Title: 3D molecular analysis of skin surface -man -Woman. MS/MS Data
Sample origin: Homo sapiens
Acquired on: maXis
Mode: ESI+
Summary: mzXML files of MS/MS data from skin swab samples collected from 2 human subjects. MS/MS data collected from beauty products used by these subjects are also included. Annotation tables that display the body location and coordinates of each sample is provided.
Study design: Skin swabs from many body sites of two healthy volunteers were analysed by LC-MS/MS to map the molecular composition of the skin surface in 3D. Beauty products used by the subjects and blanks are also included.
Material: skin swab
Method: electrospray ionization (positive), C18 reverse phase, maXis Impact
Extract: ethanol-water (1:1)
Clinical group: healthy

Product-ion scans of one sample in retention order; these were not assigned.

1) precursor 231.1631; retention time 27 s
115.036:64 118.089:60 133.101:60 135.951:75 143.943:56 144.024:52 144.959:49 144.976:54 146.049:53 146.066:56 151.038:79 154.991:77 170.041:64 173.078:51 173.128:84 183.116:58 184.111:54 185.097:68 185.164:63 186.054:54 192.977:100 208.151:74 211.061:49 216.060:70 221.034:56 229.092:54 229.154:59 229.197:65

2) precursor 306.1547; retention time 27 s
92.940:38 102.052:39 113.058:37 132.105:54 147.075:100 159.111:29 159.930:33 160.134:30 175.073:75 193.076:34 201.131:29 212.985:40 219.133:83 220.136:33 226.955:29 229.113:48 236.044:36 241.122:36 242.155:54 243.091:25 260.164:38 267.088:35 271.775:24 284.912:27 288.147:33 288.291:33 289.163:67 290.173:35

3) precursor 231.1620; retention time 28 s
83.874:31 100.990:45 116.073:21 127.037:23 132.105:40 142.044:22 146.042:35 148.986:16 164.028:38 165.868:38 183.114:51 184.119:30 185.114:29 187.962:31 188.120:27 188.987:46 189.954:19 211.830:10 212.175:17 214.113:18 214.189:21 215.241:9 217.111:52 229.019:18 229.086:29 229.116:35 229.155:100

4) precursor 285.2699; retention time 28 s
97.067:51 111.084:63 111.117:78 125.131:55 160.154:18 169.028:18 173.156:79 177.168:57 185.165:55 187.185:73 198.924:48 204.057:69 217.082:30 223.104:69 224.033:90 231.036:9 242.927:66 244.135:34 246.954:58 253.099:48 257.251:100 268.260:57 276.070:27 283.108:61

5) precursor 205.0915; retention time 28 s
108.859:6 108.984:7 112.032:7 115.036:8 115.053:8 117.053:7 118.066:37 119.064:7 130.008:6 130.068:9 132.083:8 133.082:6 142.058:6 143.074:12 144.083:6 145.085:7 146.062:13 147.063:11 158.119:6 170.057:7 171.125:10 187.079:8 188.031:7 188.071:100 189.071:10 190.085:7 203.137:6 205.095:17

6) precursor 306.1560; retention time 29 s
103.058:23 120.085:19 124.073:16 132.105:30 133.101:25 135.031:22 138.061:19 146.984:27 147.075:19 155.119:21 175.070:100 176.066:21 196.981:16 201.119:35 215.002:19 216.048:24 219.136:54 220.133:16 221.011:18 221.091:16 230.123:26 240.156:23 248.912:18 265.134:19 265.961:26 270.157:22 287.170:17 288.158:33

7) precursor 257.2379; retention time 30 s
120.077:59 125.113:95 129.097:56 135.004:95 145.917:12 151.128:95 165.159:100 166.094:58 174.994:67 177.112:71 197.124:53 205.087:55 212.149:73 215.198:55 243.036:62 243.194:65

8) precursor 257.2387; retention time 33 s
95.091:56 101.066:57 117.094:41 121.084:44 125.135:38 131.105:40 140.922:39 163.087:41 166.086:43 166.803:55 168.075:42 169.088:40 173.154:41 177.942:38 187.169:50 195.921:41 203.123:39 209.119:38 213.932:50 215.200:79 219.204:38 229.080:49 239.152:100 240.134:43 240.168:59 243.132:43 246.967:41 254.250:49

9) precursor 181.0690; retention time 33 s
77.923:17 96.936:19 110.071:21 112.027:26 115.960:16 123.115:16 124.056:20 125.028:30 125.059:18 141.958:48 145.086:22 154.073:27 165.052:19 181.071:100

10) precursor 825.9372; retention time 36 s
168.873:10 262.154:77 266.883:85 267.967:18 268.880:52 294.132:48 296.786:55 321.958:50 339.902:47 357.903:33 375.878:42 383.084:73 387.882:50 451.906:63 469.905:53 553.783:40 561.942:47 564.909:50 581.925:100 640.862:45 695.931:38 701.655:32 711.977:33 821.983:58

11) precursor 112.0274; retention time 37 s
100.009:29 110.069:23 112.028:100

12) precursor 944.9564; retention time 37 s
208.073:11 276.130:53 295.157:75 315.072:69 412.061:55 446.726:47 472.981:35 485.738:100 649.830:62 652.394:53 854.238:42 890.062:60

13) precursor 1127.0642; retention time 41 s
117.088:29 120.006:35 146.066:26 183.070:28 188.067:57 204.108:22 205.099:100 206.106:26 546.910:35 644.964:22 661.847:13 694.777:14 753.177:14 818.762:19 873.827:22 903.506:33 910.800:18 911.347:23 922.006:74 923.011:23 924.727:13 932.440:34 943.991:18 954.992:31 998.576:24 1023.143:22 1067.738:22 1077.971:20

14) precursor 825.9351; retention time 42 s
185.951:82 217.134:95 218.962:49 226.877:95 243.908:84 257.966:71 262.889:100 275.905:69 306.160:56 337.894:60 357.895:53 360.883:80 413.929:60 419.222:75 421.911:65 435.953:53 490.914:87 518.763:65 561.932:75 581.935:87 583.926:62 589.766:55 635.879:64 646.911:58 689.996:53 693.948:55 734.831:65 821.988:55

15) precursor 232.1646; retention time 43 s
98.131:19 106.078:47 113.976:64 128.951:100 132.106:18 134.041:20 143.955:31 146.993:45 153.011:42 154.044:64 158.093:53 160.059:43 174.043:47 185.114:46 190.967:60 192.980:45 216.089:47 224.903:37 229.221:53 230.093:42 230.147:47

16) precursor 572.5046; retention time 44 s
147.112:36 221.031:29 223.042:34 287.046:29 294.825:14 305.917:40 309.008:27 317.812:43 338.982:24 343.957:41 386.903:29 396.006:33 421.233:23 426.905:29 432.482:27 452.863:34 455.509:28 455.988:44 460.919:32 463.983:17 524.928:29 525.247:22 526.501:100 527.018:39 548.946:21 569.240:28 570.133:32 570.285:24

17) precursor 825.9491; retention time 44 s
475.087:71 486.194:100 549.972:52 555.972:81 594.940:71 608.181:79 619.729:56 634.459:48 695.926:62 726.960:71 730.938:31 733.833:48 740.875:54 795.442:96 810.793:100 822.011:75 822.188:35 823.981:79

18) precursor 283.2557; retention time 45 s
89.067:90 109.111:96 116.112:82 137.816:49 157.124:75 159.043:55 163.145:78 169.194:57 170.008:76 191.000:92 192.985:75 201.015:73 221.041:94 225.073:100 229.882:61 235.995:78 239.019:86 242.915:78 246.898:61 247.242:82 252.201:88 253.255:51 265.253:82 267.208:76 267.260:82 281.136:75 281.239:80 281.276:65

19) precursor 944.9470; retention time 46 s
159.073:56 183.868:10 243.899:56 268.146:98 413.088:37 470.755:73 537.638:50 542.642:40 547.847:45 614.840:61 639.850:100 717.265:56 723.076:31 792.711:74 923.880:48

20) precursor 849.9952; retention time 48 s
198.091:28 203.954:20 406.040:34 534.380:6 539.975:22 542.878:25 547.139:14 566.684:27 596.965:30 634.866:23 717.777:22 724.746:21 732.912:13 737.963:28 754.822:23 807.854:22 808.001:61 808.075:25 808.148:17 808.990:100 809.037:20 809.535:13 810.028:23 812.720:17 838.756:24

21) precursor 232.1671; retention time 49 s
102.972:100 117.071:65 132.104:65 139.080:68 143.952:60 146.059:68 163.939:60 170.958:66 175.100:85 185.171:83 188.028:55 189.975:60 191.972:65 192.975:54 217.114:65 230.138:65 230.205:55

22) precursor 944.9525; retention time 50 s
115.043:63 336.827:55 366.150:70 383.100:68 495.210:25 533.714:10 606.896:38 630.826:68 646.988:28 650.841:53 653.626:13 687.145:38 698.664:62 765.687:50 777.872:35 789.901:100 791.804:42 834.733:35 854.971:80 863.780:40 881.912:47 921.541:77 932.149:18 940.980:33

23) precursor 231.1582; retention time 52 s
94.014:53 100.940:47 117.938:60 127.888:51 129.981:49 130.124:43 132.099:46 139.946:38 140.103:51 145.967:41 154.932:46 167.042:37 169.005:34 182.822:75 183.019:37 183.102:47 187.976:29 188.003:52 196.055:46 197.001:36 197.786:51 204.176:43 209.932:20 211.000:100 211.049:15 229.084:46 229.117:46 229.155:100

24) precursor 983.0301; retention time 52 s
184.073:33 188.066:24 226.081:34 229.026:15 229.924:37 273.112:6 473.947:30 501.179:32 566.982:41 623.853:25 635.895:27 641.719:27 645.743:38 652.974:32 708.117:8 779.268:5 788.811:15 790.005:50 800.637:39 883.124:39 903.961:27 921.995:100 923.016:30 923.070:24 943.955:35 943.998:30

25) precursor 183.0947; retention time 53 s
98.072:54 107.085:39 113.965:35 120.052:28 122.104:45 124.059:46 125.066:50 138.966:35 139.106:39 141.960:100 149.066:35 155.105:43 156.083:43 161.965:21 164.799:21 165.057:30 165.106:36 181.081:37 183.097:75

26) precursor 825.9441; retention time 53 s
226.030:40 330.813:77 337.090:56 373.236:85 417.891:54 430.135:46 434.322:19 482.774:87 503.731:10 547.777:56 563.916:58 569.653:75 581.916:69 657.840:46 681.939:40 691.021:87 729.646:46 729.952:81 738.888:77 757.077:87 763.838:44 791.865:52 804.600:38 813.067:100 822.976:63 823.027:40 824.021:40

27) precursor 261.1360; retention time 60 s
132.104:93 133.119:53 136.920:28 141.816:16 163.977:44 165.095:27 166.107:32 198.128:40 200.153:14 223.054:29 226.961:39 244.123:100 245.091:37

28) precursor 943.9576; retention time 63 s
170.883:43 198.893:80 284.875:54 365.167:11 402.774:61 578.794:41 597.699:57 638.194:46 642.005:76 659.821:57 664.111:46 664.850:52 678.777:68 695.936:52 716.939:100 749.070:81 754.805:63 755.587:43 758.879:68 784.846:81 820.710:37 865.751:52 900.774:26 922.247:17 937.265:50 941.766:65

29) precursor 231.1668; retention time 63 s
99.987:7 100.966:22 118.087:34 130.999:30 140.912:30 151.040:25 158.958:25 158.990:41 178.904:42 183.115:62 185.005:34 187.986:29 190.959:24 198.212:32 203.077:41 207.967:38 211.107:33 213.002:29 222.127:50 223.104:25 229.016:34 229.079:31 229.116:46 229.151:18 229.212:15 231.171:100

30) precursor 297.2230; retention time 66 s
89.058:26 98.982:38 120.077:33 161.140:35 175.113:38 185.114:28 189.017:22 201.004:25 209.059:20 215.884:24 217.140:28 221.233:21 230.029:37 237.978:20 240.863:33 244.228:18 255.222:35 257.250:100 259.022:21 275.257:31

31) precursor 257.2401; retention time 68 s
97.065:79 111.077:17 113.094:79 143.936:100 161.024:67 166.053:90 179.181:83 181.075:65 197.132:75 213.932:77 237.229:81 239.148:65

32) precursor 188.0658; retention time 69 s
98.953:16 98.990:38 113.965:37 117.071:39 118.064:100 127.037:44 130.965:38 142.065:12 143.070:15 144.081:59 146.060:69 146.107:36 160.099:58 167.979:46 170.068:53 173.080:38

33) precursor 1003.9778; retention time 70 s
160.185:22 180.871:16 300.828:16 312.970:18 547.730:18 651.627:17 659.883:9 683.810:14 706.888:12 762.260:27 766.844:28 797.705:19 812.664:5 875.688:14 912.645:18 913.728:14 915.714:21 915.943:18 931.493:10 939.393:21 943.992:100 944.132:6 945.000:26 945.160:7

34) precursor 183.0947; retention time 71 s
90.861:19 96.879:26 97.971:23 114.957:22 119.910:24 124.047:30 125.062:18 125.918:12 126.023:24 126.969:20 141.960:30 165.087:18 181.069:26 183.097:100

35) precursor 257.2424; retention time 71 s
107.083:91 124.038:68 142.937:75 149.046:100 150.142:84 159.119:77 159.136:61 163.033:91 163.079:80 169.090:64 173.028:59 173.156:84 173.175:75 185.060:50 187.172:70 206.237:66 212.053:59 225.061:16 237.030:61 237.223:82 239.155:77 239.201:71 255.079:46 255.139:77 255.181:75

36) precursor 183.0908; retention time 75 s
78.983:96 97.930:48 97.969:61 124.049:57 125.058:72 133.004:76 141.958:78 153.050:93 156.135:67 163.021:67 165.095:93 181.047:91 181.072:100

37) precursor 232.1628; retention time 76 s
112.996:81 113.961:24 115.956:67 118.087:96 126.981:81 130.960:57 131.004:69 132.974:30 144.990:65 177.207:76 184.005:61 189.962:67 190.965:70 191.975:67 192.908:19 212.140:100 216.063:85 229.987:57 230.123:35

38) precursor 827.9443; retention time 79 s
279.084:18 320.860:8 456.240:13 501.362:18 525.959:15 530.844:21 543.018:10 597.583:8 632.797:16 636.431:9 645.976:21 646.011:13 671.961:24 674.284:19 675.324:25 699.990:24 719.874:15 731.980:8 732.815:19 734.265:13 734.815:16 739.045:9 760.322:16 763.898:17 792.442:13 825.804:9 825.959:100 827.949:46

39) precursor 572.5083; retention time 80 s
148.966:19 196.867:19 238.924:19 267.160:17 284.268:13 332.013:23 358.848:22 358.939:21 362.886:14 374.956:20 381.089:21 387.001:15 388.843:22 392.099:17 413.262:28 418.318:13 456.984:17 476.854:23 476.980:13 479.831:14 483.881:15 485.019:17 512.960:17 514.968:20 526.508:100 527.001:27 527.996:23 533.498:31

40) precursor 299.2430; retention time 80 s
82.936:23 112.034:26 117.002:21 133.117:27 145.046:25 146.068:19 146.972:21 152.158:14 183.860:13 188.019:27 203.057:23 209.056:25 221.224:32 239.241:25 240.023:15 240.241:21 241.988:10 254.161:20 254.945:14 255.906:13 257.248:100 258.248:48 276.259:17 279.197:20 281.266:22 283.027:16 297.246:25

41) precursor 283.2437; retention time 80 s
135.122:38 137.030:52 141.165:57 150.811:52 153.992:63 155.177:59 167.024:54 172.147:59 175.991:48 190.143:40 201.182:43 207.958:45 209.189:41 219.216:55 221.188:54 224.101:59 225.038:38 225.262:63 226.185:38 227.204:51 233.222:39 239.026:100 240.141:49 241.221:51 243.234:49 259.243:46 263.242:51 281.129:41

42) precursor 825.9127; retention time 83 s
181.067:83 207.050:87 223.095:98 239.059:28 250.945:94 408.840:57 457.457:43 584.684:96 612.872:83 633.378:100 644.929:64 651.942:34 658.034:28 658.391:36 658.646:30 658.708:17 658.983:19 659.116:26 673.845:45 764.140:60 766.722:77 769.303:47 773.211:66 783.304:23 821.834:79 823.016:68 824.272:53

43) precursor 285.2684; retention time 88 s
106.865:95 111.082:81 114.966:82 120.968:73 121.106:84 125.096:76 151.016:65 155.177:76 156.925:76 163.988:65 168.088:87 173.154:90 174.981:82 185.133:74 187.169:84 193.996:65 209.194:81 215.206:63 216.209:100 223.208:60 224.217:66 226.066:74 239.016:68 250.224:68 265.244:69 268.260:68 269.210:68 271.189:65

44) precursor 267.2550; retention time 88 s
111.874:6 131.001:39 149.059:27 163.990:100 173.130:28 174.960:43 177.009:73 201.024:20 205.090:36 209.022:24 209.082:24 209.157:28 218.959:22 219.136:20 223.039:18 251.150:32 265.137:24

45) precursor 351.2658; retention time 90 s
102.095:87 161.060:45 164.914:55 185.190:100 212.970:53 218.174:77 221.076:66 227.204:66 238.156:11 241.246:70 254.825:53 256.974:92 260.042:92 261.070:77 262.732:81 345.354:30

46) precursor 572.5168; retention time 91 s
221.100:4 222.030:27 231.120:26 273.981:26 332.110:18 386.919:21 404.931:28 448.836:33 454.974:30 460.027:44 480.821:23 526.497:100 526.991:23 528.024:39 528.124:15 528.888:24 529.099:12 529.804:13 534.325:20 537.306:24 543.486:29 546.939:28 547.013:24

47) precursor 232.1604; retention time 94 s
103.957:41 117.931:49 120.013:39 128.953:100 132.065:43 132.102:40 142.937:23 144.964:43 147.046:21 174.992:38 185.165:52 190.962:31 191.983:34 192.979:40 213.156:47 214.160:48

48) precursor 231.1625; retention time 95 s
100.982:87 126.958:57 139.978:71 142.020:57 147.104:93 147.945:12 185.165:100 188.967:68 189.025:80 189.934:55 190.907:39 197.045:62 204.082:73 205.994:75 209.105:57 213.049:86 214.002:82 214.979:75 229.018:68 229.083:77 229.152:62

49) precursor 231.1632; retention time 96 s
110.956:36 116.069:70 120.880:33 124.973:29 132.104:70 133.105:33 136.979:25 144.959:100 145.960:26 151.912:36 153.087:30 181.000:35 183.986:22 199.000:15 204.928:38 211.008:39 213.011:32 214.926:39 229.023:40 229.101:35 229.194:16

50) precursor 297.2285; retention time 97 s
89.101:30 103.075:29 110.035:20 112.031:21 131.022:24 145.117:24 160.135:23 163.998:23 165.164:24 166.094:27 167.091:24 183.210:22 235.213:20 237.042:26 238.048:22 239.237:73 240.239:42 244.882:20 257.248:100 257.289:26 258.251:23 263.242:25 268.179:30 268.958:23 281.056:28 295.171:43 295.246:24 297.229:30

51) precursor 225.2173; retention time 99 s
97.940:11 113.965:25 120.076:40 123.040:39 141.071:48 143.957:31 144.926:54 148.920:43 149.105:25 149.988:8 153.131:51 157.991:39 159.973:36 165.088:42 173.133:36 177.006:38 182.973:42 186.949:28 189.085:14 191.179:27 192.926:19 195.123:27 199.009:46 207.024:24 208.987:38 223.063:25 223.095:100 223.208:35
